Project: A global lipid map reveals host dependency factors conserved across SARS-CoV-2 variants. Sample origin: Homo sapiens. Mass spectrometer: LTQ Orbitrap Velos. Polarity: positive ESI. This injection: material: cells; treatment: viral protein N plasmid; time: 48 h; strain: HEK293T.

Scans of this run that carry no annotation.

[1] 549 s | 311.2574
111.0645 5%; 151.1985 6%; 207.0620 5%;
209.2607 4%; 219.2111 5%; 240.2290 7%;
265.2214 6%; 275.2983 17%; 282.2858 100%;
283.0694 4%; 293.2772 49%; 294.0081 4%

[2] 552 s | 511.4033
284.3186 16%; 357.4128 13%; 363.1902 13%;
364.3256 68%; 429.1952 32%; 434.6824 13%;
449.9099 13%; 451.0830 12%; 452.0898 15%;
453.2431 75%; 469.0421 18%; 480.7687 19%;
493.3908 44%; 494.4928 100%

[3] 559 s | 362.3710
91.0606 100%; 92.0590 46%

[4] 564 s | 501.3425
330.3389 1%; 443.2061 1%; 501.3417 100%

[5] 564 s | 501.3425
123.0105 13%; 128.9966 13%; 327.3433 49%;
419.2689 19%; 426.1228 9%; 433.3205 13%;
440.7163 13%; 441.5238 21%; 442.2477 9%;
443.2826 100%; 469.6595 10%; 482.2413 12%;
483.3279 42%; 484.4368 33%

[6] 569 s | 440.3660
192.2283 8%; 223.2634 5%; 279.3069 8%;
297.3234 6%; 338.4206 8%; 341.3751 9%;
353.3133 7%; 376.2881 8%; 377.4377 7%;
405.3650 7%; 419.4200 6%; 421.4435 6%;
422.4550 100%; 423.4859 30%

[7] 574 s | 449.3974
222.0864 7%; 239.1426 17%; 282.2465 100%;
282.8477 7%; 295.2631 6%; 299.3269 7%;
327.1900 7%; 337.1292 20%; 338.0672 7%;
367.3284 51%; 389.4038 15%; 391.4073 13%;
413.4398 5%; 431.4168 27%

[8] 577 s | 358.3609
115.1439 11%; 132.0643 14%; 145.0736 15%;
146.0863 17%; 240.2518 56%; 241.2604 17%;
268.3170 12%; 269.3209 11%; 282.3441 6%;
296.3653 7%; 297.2426 14%; 325.2771 7%;
339.4153 100%; 340.3486 28%

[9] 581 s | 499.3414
291.1942 23%; 305.2600 18%; 325.2982 18%;
357.2405 19%; 359.3780 30%; 385.4098 45%;
423.3001 20%; 431.2906 24%; 438.3110 20%;
439.3743 47%; 441.1568 48%; 447.3774 27%;
481.4686 83%; 482.5295 100%

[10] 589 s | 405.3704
89.0495 22%; 133.1176 18%; 195.1540 100%;
201.2018 18%; 255.0025 17%; 279.2817 18%;
313.1772 23%; 323.1032 27%; 327.2320 21%;
331.4022 17%; 345.1908 29%; 369.3126 58%;
387.3687 40%; 388.3859 36%

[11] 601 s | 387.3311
324.3952 16%; 326.4034 100%

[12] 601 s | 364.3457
272.3328 100%; 290.3465 64%; 345.3713 18%;
346.3744 59%

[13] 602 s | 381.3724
131.1361 61%; 251.0310 67%; 259.0995 100%;
309.8214 67%; 330.3386 81%

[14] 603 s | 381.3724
321.2456 8%; 345.3285 10%; 363.2908 39%;
364.2766 100%

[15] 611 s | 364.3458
272.3210 100%; 290.3296 73%

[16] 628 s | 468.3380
294.3172 53%; 295.3209 33%; 296.3242 100%;
312.3286 14%; 313.3327 13%; 314.3344 36%;
394.3014 16%; 450.3275 27%; 468.3372 39%

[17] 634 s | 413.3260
239.1636 15%; 255.1969 26%; 269.3012 31%;
270.2299 16%; 288.1103 16%; 293.2817 30%;
327.2944 18%; 330.7319 23%; 353.1966 15%;
355.2729 34%; 367.4201 16%; 377.1965 14%;
395.3131 100%; 396.3334 34%

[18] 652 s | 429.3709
308.3402 7%; 311.3667 100%; 312.3627 37%;
341.0612 42%; 342.0891 8%; 345.2423 11%;
347.1570 12%; 355.3190 8%; 369.1542 10%;
383.4609 7%; 384.9222 9%; 393.0553 16%;
410.2949 10%; 411.4355 27%

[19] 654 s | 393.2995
109.1225 9%; 150.0428 16%; 155.0105 28%;
158.0613 7%; 167.1212 6%; 217.2264 4%;
282.1248 6%; 308.1357 5%; 310.3664 10%;
332.2124 12%; 335.2025 17%; 362.4047 21%;
374.6761 13%; 393.3040 100%

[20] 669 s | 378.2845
100.1126 100%; 135.0813 93%; 378.2854 54%

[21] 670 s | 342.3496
141.1458 27%; 156.0444 33%; 199.9304 27%;
245.2138 30%; 260.0139 29%; 280.0590 29%;
283.2662 100%; 309.2392 28%

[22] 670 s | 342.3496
81.0839 8%; 139.1347 4%; 148.1776 5%;
225.1582 7%; 238.2696 4%; 257.0259 10%;
259.3047 5%; 282.3549 29%; 283.2493 68%;
285.0492 14%; 301.3162 16%; 312.2654 6%;
324.2845 100%; 333.8205 13%

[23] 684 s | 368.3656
144.1041 9%; 175.1915 10%; 201.2472 12%;
206.1106 9%; 221.2510 10%; 225.2396 12%;
251.2718 17%; 269.2375 100%; 286.7743 10%;
308.2683 13%; 309.3142 60%; 312.3475 18%;
350.1991 79%; 351.2664 59%

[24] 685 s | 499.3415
295.2068 96%; 343.3763 27%; 359.2893 100%;
381.8289 47%; 417.0539 94%; 431.3652 44%;
438.6967 34%; 439.3398 71%; 441.3333 56%;
443.3370 44%; 454.8932 33%; 480.4384 72%;
481.4819 79%; 482.3933 66%

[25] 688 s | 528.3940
295.1353 100%; 441.3026 30%; 443.3538 10%;
445.3491 7%; 446.2205 9%; 471.2396 8%;
483.3701 6%; 493.2846 7%; 509.5784 18%;
510.3961 31%; 511.2283 31%; 518.8331 18%;
519.5793 80%; 520.5671 13%

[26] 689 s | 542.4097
175.1019 9%; 295.2066 100%; 376.3174 7%;
392.3916 11%; 406.9111 9%; 461.1240 8%;
468.6632 7%; 482.3589 16%; 483.3545 12%;
484.6718 24%; 507.4897 9%; 523.5641 11%;
524.6189 38%; 525.2922 30%

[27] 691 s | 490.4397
126.0883 100%; 128.1287 6%; 345.3270 69%;
379.3756 43%

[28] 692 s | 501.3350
109.1015 10%; 340.3738 9%; 501.3275 100%

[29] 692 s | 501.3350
255.2405 16%; 295.2553 43%; 296.1927 37%;
297.7284 23%; 329.1952 40%; 357.4115 19%;
415.0045 19%; 418.9504 39%; 441.0901 57%;
443.3132 100%; 469.1985 24%; 483.0374 69%;
484.5895 49%; 492.7234 21%

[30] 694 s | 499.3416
221.1696 29%; 251.0189 18%; 256.7799 37%;
311.0385 30%; 414.0857 18%; 416.9743 45%;
418.0236 23%; 425.0369 20%; 441.3732 37%;
453.2780 24%; 471.3656 20%; 480.3425 36%;
481.4555 100%; 482.2339 50%
